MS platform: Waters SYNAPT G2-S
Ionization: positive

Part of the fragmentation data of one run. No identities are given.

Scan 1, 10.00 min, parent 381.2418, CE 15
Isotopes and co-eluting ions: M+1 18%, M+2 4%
133.104 = 55
198.087 = 57
236.125 = 58
240.233 = 85
282.239 = 80
307.209 = 58
318.230 = 80
322.226 = 100
337.182 = 77
381.246 = 55

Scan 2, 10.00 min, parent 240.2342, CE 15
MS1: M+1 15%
54.997 = 38
67.937 = 57
72.092 = 38
78.896 = 37
134.941 = 38
136.837 = 43
142.856 = 35
151.117 = 42
208.785 = 96
240.236 = 100

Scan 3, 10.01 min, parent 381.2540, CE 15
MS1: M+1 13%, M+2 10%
136.065 = 27
270.106 = 18
281.141 = 100
301.178 = 28
312.208 = 59
313.376 = 25
323.270 = 18
330.253 = 33
340.229 = 30
356.925 = 21

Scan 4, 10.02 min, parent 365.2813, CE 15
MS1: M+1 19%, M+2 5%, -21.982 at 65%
163.132 = 12
180.970 = 12
240.234 = 100
241.240 = 22
252.074 = 12
262.218 = 24
307.270 = 49
307.277 = 22
308.281 = 15
365.282 = 54

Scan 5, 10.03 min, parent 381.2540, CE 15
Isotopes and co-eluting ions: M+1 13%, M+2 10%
72.046 = 65
136.063 = 98
187.150 = 58
204.118 = 100
241.238 = 75
285.810 = 79
323.249 = 86
323.260 = 54
337.248 = 54
345.262 = 96

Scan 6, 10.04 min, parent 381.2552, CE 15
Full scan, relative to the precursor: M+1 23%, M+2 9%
81.936 = 100
136.063 = 100
136.068 = 18
160.091 = 13
165.858 = 57
202.887 = 12
211.134 = 21
223.075 = 13
280.232 = 19
381.253 = 49

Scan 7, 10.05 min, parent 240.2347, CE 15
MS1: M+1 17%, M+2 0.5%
83.011 = 26
109.102 = 7
117.060 = 5
124.123 = 4
161.108 = 6
173.111 = 5
179.063 = 4
240.236 = 100

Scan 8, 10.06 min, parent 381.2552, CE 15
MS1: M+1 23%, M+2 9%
136.065 = 93
181.127 = 11
208.146 = 35
240.236 = 18
262.131 = 14
263.081 = 18
282.248 = 30
312.054 = 19
324.247 = 25
381.253 = 100

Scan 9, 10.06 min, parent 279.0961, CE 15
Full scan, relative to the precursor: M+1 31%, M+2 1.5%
91.054 = 6
92.051 = 4
128.061 = 9
134.097 = 7
171.035 = 6
173.053 = 6
201.048 = 100
224.068 = 14
279.096 = 68

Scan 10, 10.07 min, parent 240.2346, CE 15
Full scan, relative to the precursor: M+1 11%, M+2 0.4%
51.939 = 18
68.069 = 27
75.046 = 59
77.883 = 21
90.949 = 15
96.029 = 15
132.865 = 25
135.172 = 14
145.004 = 21
240.234 = 100

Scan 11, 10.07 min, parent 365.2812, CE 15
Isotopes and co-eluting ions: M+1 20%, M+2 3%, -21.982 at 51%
123.880 = 16
126.054 = 15
161.098 = 14
240.235 = 100
263.219 = 13
298.314 = 15
307.277 = 90
326.945 = 14
347.284 = 16
365.284 = 70

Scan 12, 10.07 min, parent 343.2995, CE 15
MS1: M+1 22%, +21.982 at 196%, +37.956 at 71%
240.236 = 100
241.239 = 15
256.733 = 6
292.360 = 5

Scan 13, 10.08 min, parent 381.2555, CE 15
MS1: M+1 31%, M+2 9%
124.076 = 70
160.059 = 65
240.233 = 100
241.232 = 72
261.126 = 60
279.196 = 63
282.243 = 67
311.180 = 58
346.147 = 83
351.989 = 58

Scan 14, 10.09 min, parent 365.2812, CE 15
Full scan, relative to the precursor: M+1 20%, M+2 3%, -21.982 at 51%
71.086 = 19
180.981 = 17
240.219 = 16
240.233 = 83
241.241 = 33
262.217 = 56
290.358 = 25
307.278 = 70
308.276 = 46
365.282 = 100

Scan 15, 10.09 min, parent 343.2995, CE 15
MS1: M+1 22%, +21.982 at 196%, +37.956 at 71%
226.216 = 8
240.235 = 100
241.237 = 16
241.243 = 6

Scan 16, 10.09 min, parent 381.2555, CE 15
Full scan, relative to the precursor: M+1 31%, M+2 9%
83.049 = 49
88.026 = 71
125.109 = 83
136.064 = 100
142.029 = 53
178.965 = 43
194.099 = 57
219.131 = 48
278.205 = 47
312.299 = 61

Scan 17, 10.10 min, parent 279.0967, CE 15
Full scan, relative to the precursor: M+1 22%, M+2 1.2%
100.078 = 8
106.065 = 9
128.059 = 9
129.071 = 7
145.103 = 7
173.052 = 20
183.037 = 12
201.049 = 100
202.054 = 11
279.097 = 64

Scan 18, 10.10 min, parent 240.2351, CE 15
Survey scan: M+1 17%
58.980 = 60
77.939 = 97
79.095 = 64
131.876 = 64
171.200 = 74
182.954 = 90
197.252 = 69
206.150 = 60
228.209 = 71
240.236 = 100

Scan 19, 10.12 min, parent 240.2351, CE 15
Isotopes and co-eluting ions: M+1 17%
93.058 = 16
108.057 = 6
109.101 = 5
145.075 = 8
157.079 = 11
167.042 = 17
222.124 = 5
240.236 = 100

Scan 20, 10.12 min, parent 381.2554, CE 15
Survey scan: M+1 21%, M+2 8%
88.023 = 42
143.109 = 45
161.085 = 66
199.147 = 43
260.242 = 43
323.119 = 46
346.253 = 49
365.282 = 54
366.278 = 65
381.255 = 100

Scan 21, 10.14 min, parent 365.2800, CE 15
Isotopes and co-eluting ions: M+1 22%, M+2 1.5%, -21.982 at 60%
174.898 = 22
184.081 = 28
240.240 = 51
241.242 = 25
262.215 = 78
307.274 = 100
308.276 = 62
332.208 = 24
337.220 = 24
365.281 = 59

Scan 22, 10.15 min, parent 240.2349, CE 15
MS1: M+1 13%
95.089 = 6
107.086 = 8
182.100 = 5
184.179 = 5
240.236 = 100

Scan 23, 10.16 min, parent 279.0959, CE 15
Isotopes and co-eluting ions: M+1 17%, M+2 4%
123.001 = 8
138.091 = 8
154.073 = 9
154.082 = 8
183.036 = 13
201.048 = 100
202.048 = 8
202.055 = 15
275.787 = 13
279.098 = 60

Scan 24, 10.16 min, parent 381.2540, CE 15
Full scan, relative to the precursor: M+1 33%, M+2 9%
142.025 = 31
142.092 = 40
235.148 = 28
261.129 = 28
282.244 = 27
295.188 = 24
302.241 = 30
311.121 = 31
367.230 = 31
381.255 = 100

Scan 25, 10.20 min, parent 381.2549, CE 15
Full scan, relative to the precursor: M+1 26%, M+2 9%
107.053 = 58
132.086 = 87
136.065 = 100
236.207 = 36
240.236 = 55
282.242 = 84
319.243 = 53
347.225 = 44
365.174 = 57
381.257 = 60

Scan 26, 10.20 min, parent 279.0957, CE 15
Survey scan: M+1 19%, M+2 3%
129.045 = 9
141.075 = 9
171.037 = 10
172.039 = 13
173.051 = 10
173.057 = 13
201.049 = 100
202.056 = 20
240.079 = 14
279.097 = 76

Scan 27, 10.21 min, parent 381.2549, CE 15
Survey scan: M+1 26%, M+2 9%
95.089 = 53
106.068 = 65
137.066 = 100
182.104 = 45
196.102 = 51
237.822 = 36
261.137 = 43
282.250 = 54
367.226 = 57
381.260 = 49

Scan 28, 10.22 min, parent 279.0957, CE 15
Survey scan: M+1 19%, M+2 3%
154.081 = 20
166.124 = 9
166.167 = 6
173.054 = 30
183.038 = 11
201.048 = 100
202.051 = 36
203.057 = 5
224.841 = 6
279.096 = 63

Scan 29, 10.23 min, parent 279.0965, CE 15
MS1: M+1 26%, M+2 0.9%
154.080 = 6
171.033 = 7
183.036 = 15
183.041 = 6
201.049 = 100
202.055 = 12
205.160 = 7
228.103 = 6
263.075 = 7
279.093 = 38

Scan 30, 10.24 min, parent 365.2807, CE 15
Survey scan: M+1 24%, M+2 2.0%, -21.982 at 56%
51.904 = 23
70.067 = 21
183.998 = 15
240.236 = 38
253.128 = 22
262.121 = 16
285.194 = 16
307.273 = 100
307.282 = 36
365.283 = 78

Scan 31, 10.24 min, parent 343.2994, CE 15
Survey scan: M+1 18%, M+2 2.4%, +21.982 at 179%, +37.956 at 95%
226.218 = 8
227.223 = 5
240.235 = 100
241.239 = 13

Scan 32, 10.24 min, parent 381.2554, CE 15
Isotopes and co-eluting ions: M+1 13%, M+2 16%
132.049 = 21
136.063 = 100
142.090 = 18
145.103 = 34
203.108 = 24
203.984 = 22
240.231 = 26
261.191 = 19
309.205 = 31
381.253 = 33

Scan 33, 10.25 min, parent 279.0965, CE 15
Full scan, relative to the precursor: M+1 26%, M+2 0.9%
122.998 = 9
134.024 = 7
154.081 = 13
173.054 = 16
183.037 = 6
201.048 = 100
202.052 = 7
205.125 = 8
228.982 = 9
279.099 = 66

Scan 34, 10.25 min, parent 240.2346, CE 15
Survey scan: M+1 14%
55.008 = 25
81.963 = 22
95.087 = 29
146.002 = 26
155.828 = 25
165.086 = 21
183.176 = 33
230.758 = 40
237.280 = 24
240.234 = 100

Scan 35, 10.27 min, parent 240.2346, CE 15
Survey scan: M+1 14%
85.101 = 5
98.977 = 22
130.077 = 8
139.118 = 22
144.081 = 11
155.051 = 9
161.857 = 25
199.103 = 8
240.237 = 100

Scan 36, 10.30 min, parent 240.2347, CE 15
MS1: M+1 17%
71.088 = 5
91.056 = 6
135.094 = 10
159.009 = 7
172.048 = 7
240.234 = 100

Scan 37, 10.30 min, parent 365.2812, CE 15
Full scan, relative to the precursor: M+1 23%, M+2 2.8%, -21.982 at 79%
177.064 = 8
240.234 = 100
252.174 = 10
262.215 = 36
262.222 = 10
263.219 = 21
287.253 = 11
307.276 = 81
308.279 = 17
365.283 = 60

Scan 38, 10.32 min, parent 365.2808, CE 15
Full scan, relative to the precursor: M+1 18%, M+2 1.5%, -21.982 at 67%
126.052 = 11
240.227 = 16
240.236 = 40
241.238 = 11
262.217 = 48
307.276 = 87
308.272 = 19
308.285 = 15
325.389 = 21
365.283 = 100

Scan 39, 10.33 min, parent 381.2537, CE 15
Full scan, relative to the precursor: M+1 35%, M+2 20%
136.062 = 100
136.068 = 72
154.073 = 37
251.197 = 81
261.132 = 31
282.245 = 35
294.179 = 31
366.251 = 32
378.388 = 31
381.255 = 86

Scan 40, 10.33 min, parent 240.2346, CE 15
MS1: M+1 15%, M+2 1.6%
67.055 = 5
82.029 = 5
84.046 = 9
86.106 = 11
109.100 = 6
129.073 = 9
181.090 = 23
184.086 = 6
204.128 = 5
240.235 = 100

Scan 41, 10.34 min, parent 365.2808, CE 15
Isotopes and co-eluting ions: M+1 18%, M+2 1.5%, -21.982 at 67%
121.137 = 27
188.891 = 16
218.037 = 20
240.234 = 51
241.233 = 19
307.276 = 100
320.284 = 23
351.193 = 27
365.278 = 78
365.284 = 75

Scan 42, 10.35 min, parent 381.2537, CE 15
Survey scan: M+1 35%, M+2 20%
136.063 = 62
174.084 = 53
222.077 = 44
243.960 = 40
244.722 = 43
312.054 = 56
321.192 = 51
323.235 = 44
368.159 = 68
381.251 = 100

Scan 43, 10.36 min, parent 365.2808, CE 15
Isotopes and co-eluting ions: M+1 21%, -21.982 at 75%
120.087 = 14
203.053 = 13
240.236 = 100
241.239 = 22
262.209 = 16
263.223 = 16
307.272 = 63
307.281 = 53
308.274 = 20
365.282 = 67

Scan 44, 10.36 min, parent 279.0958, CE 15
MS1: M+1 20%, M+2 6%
141.071 = 9
153.066 = 6
171.036 = 10
183.039 = 8
201.047 = 100
202.048 = 13
202.057 = 6
202.165 = 6
245.232 = 6
279.096 = 60

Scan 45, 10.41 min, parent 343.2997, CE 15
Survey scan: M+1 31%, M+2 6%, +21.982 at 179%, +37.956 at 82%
78.985 = 5
240.235 = 100
241.237 = 19

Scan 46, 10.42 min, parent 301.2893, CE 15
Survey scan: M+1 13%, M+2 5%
200.165 = 6
227.085 = 7
232.956 = 8
239.925 = 6
240.235 = 100
240.264 = 7
241.234 = 12
241.239 = 21
243.093 = 10
283.126 = 5

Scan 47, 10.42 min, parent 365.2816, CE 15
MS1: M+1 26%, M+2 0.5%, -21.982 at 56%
97.064 = 17
240.233 = 15
240.240 = 16
241.241 = 20
262.221 = 16
293.162 = 14
307.273 = 100
307.938 = 12
308.281 = 20
365.279 = 57

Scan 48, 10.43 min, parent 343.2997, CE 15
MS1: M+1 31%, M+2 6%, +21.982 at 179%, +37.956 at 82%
95.088 = 4
240.235 = 100
241.237 = 14

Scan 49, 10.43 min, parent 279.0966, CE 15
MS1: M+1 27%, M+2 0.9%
173.054 = 10
201.049 = 100
201.138 = 5
279.101 = 18

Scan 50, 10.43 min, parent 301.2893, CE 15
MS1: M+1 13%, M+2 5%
75.027 = 5
104.009 = 7
198.153 = 5
200.166 = 6
218.073 = 10
240.236 = 100
240.287 = 6
241.237 = 8
284.218 = 10
301.290 = 12

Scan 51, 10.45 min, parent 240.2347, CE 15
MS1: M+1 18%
67.054 = 12
155.060 = 14
184.077 = 18
198.084 = 9
226.108 = 23
240.235 = 100

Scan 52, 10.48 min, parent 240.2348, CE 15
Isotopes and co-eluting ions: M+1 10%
51.942 = 69
125.163 = 21
132.161 = 16
138.066 = 14
149.040 = 10
177.014 = 31
240.233 = 100

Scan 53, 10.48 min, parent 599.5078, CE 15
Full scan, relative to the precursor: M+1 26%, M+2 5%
107.087 = 26
259.205 = 39
278.222 = 28
283.217 = 27
313.277 = 89
314.282 = 37
408.146 = 27
584.239 = 29
599.501 = 90
599.517 = 100

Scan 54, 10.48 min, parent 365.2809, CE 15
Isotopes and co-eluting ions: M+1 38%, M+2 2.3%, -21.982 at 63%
104.008 = 35
157.098 = 26
240.235 = 90
262.215 = 45
263.227 = 56
307.239 = 34
319.169 = 58
323.178 = 31
330.102 = 60
365.284 = 100

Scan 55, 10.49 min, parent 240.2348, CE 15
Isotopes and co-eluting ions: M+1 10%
95.088 = 20
121.103 = 9
129.070 = 15
153.071 = 7
167.092 = 21
171.103 = 5
186.094 = 11
212.123 = 18
240.236 = 100

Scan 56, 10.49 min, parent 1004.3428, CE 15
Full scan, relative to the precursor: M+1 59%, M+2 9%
136.062 = 12
395.279 = 7
396.281 = 7
428.035 = 10
428.044 = 18
429.046 = 4
497.345 = 100
498.351 = 44
499.348 = 20
1004.345 = 52

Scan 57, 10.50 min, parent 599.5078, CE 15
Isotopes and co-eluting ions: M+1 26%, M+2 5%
125.099 = 10
133.102 = 11
158.109 = 20
301.262 = 13
313.275 = 45
314.278 = 26
502.504 = 12
581.281 = 15
587.331 = 15
599.509 = 100

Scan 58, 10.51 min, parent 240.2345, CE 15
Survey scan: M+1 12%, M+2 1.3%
81.011 = 15
95.087 = 13
110.008 = 33
124.848 = 12
133.968 = 23
136.112 = 20
141.075 = 15
149.186 = 15
234.131 = 13
240.235 = 100

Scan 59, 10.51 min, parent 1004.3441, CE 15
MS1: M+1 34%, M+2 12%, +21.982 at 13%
102.045 = 4
136.061 = 4
342.398 = 6
395.275 = 20
428.037 = 18
497.346 = 100
498.346 = 41
498.361 = 8
499.355 = 10
1004.349 = 65

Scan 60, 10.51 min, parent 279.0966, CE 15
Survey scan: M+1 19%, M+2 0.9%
106.066 = 6
171.032 = 9
173.051 = 6
187.125 = 8
201.048 = 100
202.053 = 32
215.098 = 6
217.101 = 6
243.005 = 7
279.093 = 48
